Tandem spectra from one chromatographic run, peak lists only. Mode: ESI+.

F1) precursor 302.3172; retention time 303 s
#Ion m/z	Intensity
302.316	999
284.311	112
106.095	94
102.101	46
88.085	94

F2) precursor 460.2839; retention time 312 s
#Ion m/z	Intensity
281.151	74
136.094	58
135.088	716
129.111	97
129.062	50
120.097	148
119.094	999
107.094	208

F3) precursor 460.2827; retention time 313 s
#Ion m/z	Intensity
415.225	56
136.090	74
135.089	446
129.062	88
120.097	171
119.093	999
108.100	53
107.094	188

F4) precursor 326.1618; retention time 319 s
#Ion m/z	Intensity
281.157	90
280.156	603
262.142	43
244.141	42
224.089	61
213.076	446
212.091	44
195.068	61
186.083	152
185.079	999
169.144	53
168.077	48
167.070	561

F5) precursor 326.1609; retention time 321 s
#Ion m/z	Intensity
326.163	55
281.152	115
280.154	560
213.077	276
195.064	50
186.082	136
185.079	999
168.071	88
167.068	281

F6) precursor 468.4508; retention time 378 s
#Ion m/z	Intensity
468.447	713
465.321	58
412.385	46
370.363	59
369.361	357
368.361	999
354.343	47
329.333	119
328.333	170
312.306	176
311.303	636
283.181	255
195.128	54
177.120	116
133.094	304
123.124	68
102.097	112
89.068	208

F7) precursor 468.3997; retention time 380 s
#Ion m/z	Intensity
412.395	52
369.364	227
368.361	999
329.334	41
328.329	170
313.309	30
312.305	135
311.302	460
283.183	116
177.120	77
133.093	211
123.120	32
102.098	51
89.067	107

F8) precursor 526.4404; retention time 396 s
#Ion m/z	Intensity
328.216	72
327.209	545
283.182	71
239.159	36
221.145	65
195.123	36
177.118	381
155.089	44
151.104	53
134.095	63
133.093	999
90.069	47
89.067	719
87.051	48

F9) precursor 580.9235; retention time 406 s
#Ion m/z	Intensity
368.362	999
233.180	462
175.139	518
117.097	944

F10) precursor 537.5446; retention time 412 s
#Ion m/z	Intensity
537.544	44
327.207	133
300.311	69
299.313	197
283.289	239
282.287	999
281.302	130
177.119	76
133.094	276
89.064	73

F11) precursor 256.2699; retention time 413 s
#Ion m/z	Intensity
256.269	999
130.130	64
125.079	33
116.112	48
102.097	87
88.083	110

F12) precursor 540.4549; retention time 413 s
#Ion m/z	Intensity
537.541	66
328.207	50
327.208	328
311.298	26
310.311	26
300.313	60
299.312	222
284.301	28
283.290	219
283.184	55
282.287	999
281.302	159
239.157	37
177.118	213
134.097	28
133.092	575
90.070	41
89.067	353

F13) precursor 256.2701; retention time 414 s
#Ion m/z	Intensity
256.270	999
116.114	41
114.099	34
102.095	103
88.083	140

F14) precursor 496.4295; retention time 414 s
#Ion m/z	Intensity
494.570	212
284.184	114
283.182	962
239.154	135
178.117	74
177.118	426
133.092	957
89.067	999

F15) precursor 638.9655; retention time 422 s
#Ion m/z	Intensity
447.298	128
429.283	147
389.259	245
371.253	144
311.303	120
291.230	126
255.167	153
233.182	368
186.135	141
175.138	591
117.097	999
115.082	131
81.037	151

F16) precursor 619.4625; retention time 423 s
#Ion m/z	Intensity
559.026	30
558.024	330
541.016	99
540.012	999
494.010	27
478.997	39
477.996	398
476.000	188
457.989	59
455.993	150
415.979	136
413.984	103
395.971	34
393.976	168
391.979	28
353.963	47
351.968	62
331.961	91
291.944	36
289.949	65
269.943	35
117.097	57

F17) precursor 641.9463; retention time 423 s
#Ion m/z	Intensity
641.944	999
640.418	14
488.353	15
472.243	15
429.281	15
389.258	36
371.245	20
313.206	30
291.223	17
255.162	21
233.180	40
186.131	23
175.139	61
117.098	66
115.082	21
99.087	13
81.036	14

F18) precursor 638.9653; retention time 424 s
#Ion m/z	Intensity
621.425	346
505.337	241
447.296	196
389.258	244
313.207	211
233.183	554
175.138	713
118.102	218
117.098	999
99.086	225

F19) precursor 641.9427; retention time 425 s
#Ion m/z	Intensity
641.945	999
640.435	96
621.432	23
505.350	20
447.295	53
389.257	47
313.200	29
233.180	32
175.140	46
117.098	87

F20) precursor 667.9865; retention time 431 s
#Ion m/z	Intensity
563.384	111
553.353	75
487.325	109
447.294	121
429.291	136
389.259	229
371.252	116
331.221	89
313.205	108
299.075	100
255.165	92
233.182	168
223.070	84
215.151	91
186.131	211
176.140	74
175.138	707
157.131	74
157.108	103
117.097	999
115.082	88
99.090	116

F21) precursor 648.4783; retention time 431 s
#Ion m/z	Intensity
648.469	999
592.410	45
591.397	55
535.343	36
442.303	105
441.297	465
403.247	86
385.229	42
348.186	111
347.185	365
329.174	40
292.123	51
291.122	150
244.130	53
233.180	69
213.169	34
189.168	50
175.141	104
147.123	126
117.098	201
99.092	39

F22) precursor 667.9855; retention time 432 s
#Ion m/z	Intensity
621.430	175
563.392	144
505.338	129
447.295	153
390.261	114
389.257	181
371.247	150
355.074	191
331.220	133
313.201	229
311.303	161
291.221	160
255.164	120
233.180	525
215.150	103
186.131	166
175.139	999
157.109	187
133.090	110
117.098	934
115.079	213
99.086	120

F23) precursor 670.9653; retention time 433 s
#Ion m/z	Intensity
670.966	999
669.455	147
668.134	31
667.801	53
667.469	29
621.420	14
506.354	17
505.339	22
487.330	16
447.300	33
389.254	26
359.033	16
313.204	18
299.067	19
234.186	14
233.184	17
229.160	14
186.131	25
175.139	59
117.096	65
115.081	26
87.049	16

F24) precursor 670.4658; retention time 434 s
#Ion m/z	Intensity
670.465	999
668.464	22
668.131	26
667.800	57
667.462	40
622.032	18
621.438	18
447.296	23
389.255	38
371.252	22
313.207	53
233.182	43
223.072	18
212.110	29
186.131	26
175.140	37
117.097	60

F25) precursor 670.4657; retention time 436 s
#Ion m/z	Intensity
670.462	999
668.951	38
668.432	38
668.133	108
667.797	95
667.459	150
622.042	38
389.256	37
233.180	43
229.163	66

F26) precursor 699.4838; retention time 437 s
#Ion m/z	Intensity
699.485	999
545.370	12
429.285	9
389.256	10
371.247	15
355.074	13
313.202	18
255.159	20
233.181	47
223.069	10
186.130	35
175.139	79
157.109	9
118.101	16
117.097	51
115.081	15
99.088	9

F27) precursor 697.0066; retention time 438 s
#Ion m/z	Intensity
563.383	135
447.303	232
429.288	135
389.249	144
371.248	213
313.207	142
291.226	201
233.180	430
186.130	316
175.139	731
157.130	114
117.097	999
99.088	118
81.039	165

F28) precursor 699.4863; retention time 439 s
#Ion m/z	Intensity
699.486	999
679.461	10
661.457	8
545.371	9
505.341	7
447.309	7
429.293	15
390.260	8
389.259	9
331.208	9
313.205	28
299.063	6
291.221	16
255.163	9
233.179	35
215.153	11
186.130	8
175.138	48
157.109	7
117.098	85
115.082	8
81.035	8

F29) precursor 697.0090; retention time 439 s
#Ion m/z	Intensity
694.470	79
621.426	106
563.386	95
505.344	85
447.303	170
429.294	122
390.263	81
389.256	103
371.244	126
313.207	181
291.222	117
255.160	224
233.180	472
215.151	104
186.131	228
175.139	674
157.130	95
118.100	84
117.098	999
115.082	109
99.087	161
81.040	103

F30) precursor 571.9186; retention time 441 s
#Ion m/z	Intensity
157.127	999

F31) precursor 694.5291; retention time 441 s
#Ion m/z	Intensity
691.464	328
505.341	292
389.257	347
313.201	237
233.181	688
186.129	491
175.138	652
117.097	999
115.082	287

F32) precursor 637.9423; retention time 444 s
#Ion m/z	Intensity
636.158	488
635.153	874
617.912	157
87.051	999

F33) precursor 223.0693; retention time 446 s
#Ion m/z	Intensity
214.992	85
210.017	224
209.018	999
207.039	642
191.006	384
169.039	129
73.054	87

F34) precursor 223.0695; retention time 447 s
#Ion m/z	Intensity
211.016	326
210.018	219
209.018	999
207.038	483
191.007	547
169.042	304

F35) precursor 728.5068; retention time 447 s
#Ion m/z	Intensity
728.508	999
699.489	9
679.464	9
603.412	9
563.393	11
545.376	11
487.329	12
430.295	8
429.287	8
389.258	20
371.244	9
331.214	17
313.207	16
291.222	20
244.168	9
233.179	45
215.152	12
186.130	26
175.140	70
118.102	11
117.097	70
81.038	11

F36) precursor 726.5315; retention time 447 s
#Ion m/z	Intensity
679.468	113
661.448	71
619.405	76
545.368	78
487.332	140
447.301	87
389.261	83
371.245	106
331.213	79
291.224	138
233.180	486
215.150	120
186.129	143
175.140	864
118.101	73
117.097	999
115.081	93
81.038	86

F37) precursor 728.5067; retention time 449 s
#Ion m/z	Intensity
728.506	999
621.427	11
603.418	11
563.384	9
505.340	14
487.325	15
447.302	10
429.287	11
389.258	17
371.243	13
314.211	7
313.205	13
292.228	10
255.164	12
234.182	11
233.179	37
215.152	11
186.131	26
175.139	75
157.109	13
118.102	14
117.097	64

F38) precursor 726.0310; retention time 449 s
#Ion m/z	Intensity
679.468	131
621.420	100
563.384	183
505.339	236
487.334	138
429.287	150
389.252	201
313.202	197
291.223	176
273.190	96
255.170	120
233.181	620
186.129	291
175.138	609
157.109	133
117.097	999
115.079	166
99.083	95

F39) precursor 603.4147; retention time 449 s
#Ion m/z	Intensity
603.415	999
177.095	54
157.130	83

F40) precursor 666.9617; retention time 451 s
#Ion m/z	Intensity
665.438	203
664.470	402
646.945	220
646.434	279
622.034	217
284.821	203
203.136	322
136.075	192
117.097	425
87.051	999

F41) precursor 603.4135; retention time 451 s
#Ion m/z	Intensity
603.418	999
601.446	60
177.120	61

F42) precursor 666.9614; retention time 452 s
#Ion m/z	Intensity
665.435	120
664.471	136
664.112	140
646.940	144
495.272	117
399.235	121
341.200	140
261.183	176
212.110	130
175.135	150
117.097	398
87.051	999

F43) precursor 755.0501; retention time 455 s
#Ion m/z	Intensity
751.501	175
713.391	160
712.396	545
711.387	999
710.394	539
487.329	90
344.190	145
291.217	129
233.179	241
186.131	143
176.141	116
175.139	478
117.098	667
101.105	94
87.053	95

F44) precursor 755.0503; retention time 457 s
#Ion m/z	Intensity
751.511	87
737.504	91
713.396	123
712.386	426
711.382	999
710.387	444
447.300	89
429.275	83
371.250	96
344.184	131
313.204	116
291.226	111
233.179	464
215.151	175
186.131	141
176.140	101
175.138	609
118.100	122
117.098	986
115.080	118
99.086	129
87.049	118

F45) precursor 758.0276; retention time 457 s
#Ion m/z	Intensity
758.028	999
756.515	58
737.516	25
713.394	18
545.376	19
487.327	17
447.284	16
429.290	18
389.260	34
371.245	18
344.182	33
314.214	16
291.222	28
255.161	31
234.183	28
233.180	53
227.109	17
186.129	31
175.139	125
157.110	31
117.097	124
99.089	17

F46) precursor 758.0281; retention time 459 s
#Ion m/z	Intensity
758.028	999
756.519	107
737.513	20
563.381	17
505.341	13
488.329	16
447.291	22
389.256	23
371.245	14
344.184	17
313.203	24
291.222	17
255.164	19
244.173	14
233.180	42
215.151	40
186.130	44
175.139	87
157.113	19
117.097	126
115.082	17
81.039	15

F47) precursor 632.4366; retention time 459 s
#Ion m/z	Intensity
632.437	999
429.104	27
373.107	25
371.103	21
359.069	23
359.036	27
357.075	120
356.077	125
355.079	114
300.066	53
299.066	55
287.016	29
286.020	30
285.016	41
283.059	23
225.076	25
225.052	36
224.073	30
223.072	70
167.062	30
157.128	61
133.093	25

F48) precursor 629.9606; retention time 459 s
#Ion m/z	Intensity
429.283	72
429.099	90
372.106	83
371.105	185
361.036	76
360.038	112
359.036	162
357.075	98
356.076	223
355.076	999
301.066	92
300.071	88
299.067	460
297.084	132
286.019	83
285.016	327
267.007	74
225.049	178
224.071	81
223.067	464
167.061	76
157.129	186

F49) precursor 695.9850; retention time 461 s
#Ion m/z	Intensity
675.969	278
203.135	281
117.098	262
87.051	999

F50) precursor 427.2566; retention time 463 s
#Ion m/z	Intensity
427.256	898
281.076	326
279.097	153
265.079	399
247.070	157
247.016	208
233.000	164
231.020	164
230.009	181
229.006	844
217.004	288
214.991	575
214.014	249
213.012	561
210.996	287
198.996	641
197.016	999
196.982	276
195.002	543
180.983	335
179.007	352
164.992	193

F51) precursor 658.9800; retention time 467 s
#Ion m/z	Intensity
215.174	198
157.127	999
136.066	287
99.088	362

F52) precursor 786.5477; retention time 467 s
#Ion m/z	Intensity
786.548	999
563.375	14
505.334	13
429.280	15
313.203	17
291.225	26
233.182	62
186.129	55
175.139	106
118.101	19
117.097	90
115.080	26

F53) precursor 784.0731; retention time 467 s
#Ion m/z	Intensity
728.404	149
621.428	120
505.335	102
487.329	148
429.288	122
389.261	118
331.217	114
291.222	262
234.180	161
233.180	596
215.151	156
186.129	275
175.139	999
118.100	136
117.096	919
115.081	145

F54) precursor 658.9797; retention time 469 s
#Ion m/z	Intensity
215.173	366
158.131	398
157.128	999
136.069	370
117.098	340
115.082	347

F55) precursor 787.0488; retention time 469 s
#Ion m/z	Intensity
787.048	999
785.544	174
785.481	20
737.515	16
679.463	19
621.414	14
604.416	14
545.371	13
488.343	14
447.293	15
389.257	17
313.206	34
291.222	39
244.174	23
234.181	13
233.179	53
215.151	28
186.131	61
175.138	95
157.112	32
117.097	146
81.037	16

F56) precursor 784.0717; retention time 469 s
#Ion m/z	Intensity
679.468	88
603.412	79
447.304	143
389.253	113
371.248	126
349.263	107
313.202	183
292.226	121
291.219	174
244.167	86
233.179	570
215.151	223
186.130	317
175.138	819
157.109	226
118.101	102
117.097	999
115.082	211
99.087	83
81.041	92

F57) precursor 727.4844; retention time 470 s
#Ion m/z	Intensity
727.480	999
725.474	60
704.484	76
341.208	65
87.050	284

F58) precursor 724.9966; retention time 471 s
#Ion m/z	Intensity
722.492	302
721.502	274
341.196	251
200.126	296
175.141	255
87.051	999

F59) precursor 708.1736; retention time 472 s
#Ion m/z	Intensity
708.173	877
432.092	208
374.106	202
373.103	294
372.108	236
362.033	271
361.032	526
360.036	225
359.071	233
359.034	226
358.073	608
357.073	999
356.076	636
355.073	423
302.065	238
301.066	379
300.066	343
299.070	431
287.013	374
225.065	330
224.070	319
223.070	432

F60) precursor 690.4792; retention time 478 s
#Ion m/z	Intensity
690.479	999
688.142	29
687.811	75
687.481	100
687.153	101
686.806	91
215.168	48
177.124	25
158.132	28
157.126	75
99.086	48

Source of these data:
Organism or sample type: Staphylococcus aureus
MS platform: maXis
Preparation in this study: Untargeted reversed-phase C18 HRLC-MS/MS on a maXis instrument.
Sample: method: RP-C18 untargeted LC-MS/MS, maXis; medium: RPMI
Dataset: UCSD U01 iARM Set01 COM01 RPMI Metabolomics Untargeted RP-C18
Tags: UCSD U01
